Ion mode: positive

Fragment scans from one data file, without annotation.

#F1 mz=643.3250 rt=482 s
# mz,Int.
643.3149,100

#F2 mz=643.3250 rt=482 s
# mz,Int.
643.3267,30
481.2616,57
445.2407,100
257.1558,25

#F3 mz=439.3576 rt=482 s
# mz,Int.
439.3597,100

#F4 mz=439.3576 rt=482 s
# mz,Int.
203.1800,100
189.1644,90

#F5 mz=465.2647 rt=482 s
# mz,Int.
465.2661,100

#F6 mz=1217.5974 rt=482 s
# mz,Int.
1217.6039,100
777.2723,49
631.2109,23
615.2169,34
469.1582,51
453.1624,31
441.3375,64
423.3293,29
307.1039,45

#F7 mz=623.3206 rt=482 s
# mz,Int.
623.3203,18
620.8129,15
618.8356,14
618.3340,26
476.3002,21
353.2304,31
348.2749,17
295.2271,18
68.0123,14
54.0095,100

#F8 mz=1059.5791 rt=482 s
# mz,Int.
1059.5800,100

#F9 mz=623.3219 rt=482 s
# mz,Int.
73.0290,100

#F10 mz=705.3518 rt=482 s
# mz,Int.
705.3508,100

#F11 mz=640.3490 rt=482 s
# mz,Int.
640.3474,100

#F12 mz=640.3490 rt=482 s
# mz,Int.
640.3566,100
73.0289,19

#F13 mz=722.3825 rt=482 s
# mz,Int.
722.3792,100

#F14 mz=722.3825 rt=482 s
# mz,Int.
722.3840,55
705.3569,9
645.3348,37
627.3233,6
483.2792,100
465.2685,77
447.2575,37
327.1986,5
177.0927,47
151.1126,8

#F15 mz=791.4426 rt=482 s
# mz,Int.
791.4454,100
789.4294,64

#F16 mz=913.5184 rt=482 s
# mz,Int.
913.5275,100
911.5148,13
910.5067,9
909.4980,12

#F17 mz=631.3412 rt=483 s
# mz,Int.
631.3518,100

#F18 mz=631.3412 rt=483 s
# mz,Int.
631.3494,9
469.2957,12
319.2300,100
217.1602,8

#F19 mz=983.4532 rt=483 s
# mz,Int.
983.4539,100

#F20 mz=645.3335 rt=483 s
# mz,Int.
645.3312,100

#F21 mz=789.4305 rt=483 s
# mz,Int.
789.4281,100

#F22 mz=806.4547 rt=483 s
# mz,Int.
806.4528,100

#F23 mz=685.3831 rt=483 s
# mz,Int.
685.3964,100

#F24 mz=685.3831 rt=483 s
# mz,Int.
685.3912,100
437.3449,27

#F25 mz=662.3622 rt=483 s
# mz,Int.
662.3627,100

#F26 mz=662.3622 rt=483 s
# mz,Int.
662.3635,100
73.0286,25

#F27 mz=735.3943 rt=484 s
# mz,Int.
735.4000,100
717.3883,43
469.3338,97
451.3225,41

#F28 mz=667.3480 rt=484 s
# mz,Int.
667.3474,100

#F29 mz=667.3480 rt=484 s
# mz,Int.
73.0283,100

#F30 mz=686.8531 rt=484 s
# mz,Int.
686.8521,100

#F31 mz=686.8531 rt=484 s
# mz,Int.
686.8564,100
73.0284,12

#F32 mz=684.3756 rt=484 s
# mz,Int.
684.3769,100

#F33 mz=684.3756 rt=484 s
# mz,Int.
684.3793,100
73.0282,21

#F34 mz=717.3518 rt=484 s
# mz,Int.
717.3536,100

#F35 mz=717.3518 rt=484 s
# mz,Int.
717.3532,30
469.2974,14
319.2294,100
217.1608,9

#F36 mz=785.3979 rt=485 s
# mz,Int.
785.3976,100

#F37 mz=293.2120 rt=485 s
# mz,Int.
293.2126,100

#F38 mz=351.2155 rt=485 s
# mz,Int.
351.2164,100

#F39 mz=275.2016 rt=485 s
# mz,Int.
275.2021,100

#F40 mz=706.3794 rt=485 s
# mz,Int.
706.3748,62
684.3766,28
646.3331,33
645.3300,88
643.3141,40
351.2163,71
311.2234,34
293.2125,29
275.2023,48
54.0094,100

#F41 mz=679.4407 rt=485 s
# mz,Int.
679.4406,1
351.2168,100
333.2056,3
245.1515,1

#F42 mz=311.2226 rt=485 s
# mz,Int.
311.2235,100

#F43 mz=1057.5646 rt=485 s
# mz,Int.
1057.5598,67
617.4081,32
587.2206,50
471.3420,39
455.1777,31
453.3366,62
425.1622,41
293.1243,100
279.1091,52
147.0653,35

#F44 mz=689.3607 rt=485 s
# mz,Int.
689.3606,100

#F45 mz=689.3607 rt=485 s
# mz,Int.
73.0282,100

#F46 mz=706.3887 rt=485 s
# mz,Int.
706.3951,100
544.3966,30

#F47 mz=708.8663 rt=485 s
# mz,Int.
708.8665,100

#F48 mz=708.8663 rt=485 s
# mz,Int.
708.8700,100
73.0284,15

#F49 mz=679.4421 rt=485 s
# mz,Int.
679.4424,46
352.2198,19
351.2164,100
312.2261,11
311.2235,58
293.2126,46
276.2051,16
275.2021,84
223.1698,13
54.0092,42

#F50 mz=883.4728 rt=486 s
# mz,Int.
883.4713,100

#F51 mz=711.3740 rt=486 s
# mz,Int.
711.3739,22
708.8657,19
706.8900,20
706.3887,34
351.2154,38
311.2224,18
275.2017,33
269.1548,20
158.1545,33
54.0095,100

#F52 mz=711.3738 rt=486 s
# mz,Int.
711.4292,100

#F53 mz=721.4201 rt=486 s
# mz,Int.
721.4178,100

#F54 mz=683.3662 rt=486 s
# mz,Int.
683.3677,100

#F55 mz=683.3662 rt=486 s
# mz,Int.
359.2623,62
341.2504,100

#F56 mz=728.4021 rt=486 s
# mz,Int.
728.4011,100

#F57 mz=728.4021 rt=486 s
# mz,Int.
728.4037,100
73.0285,17

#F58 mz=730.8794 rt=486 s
# mz,Int.
730.8804,21
728.9045,20
728.4021,30
711.3740,20
706.3888,26
351.2159,60
293.2123,23
275.2024,42
158.1547,26
54.0093,100

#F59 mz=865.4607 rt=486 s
# mz,Int.
865.4644,100

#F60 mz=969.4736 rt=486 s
# mz,Int.
969.4765,100
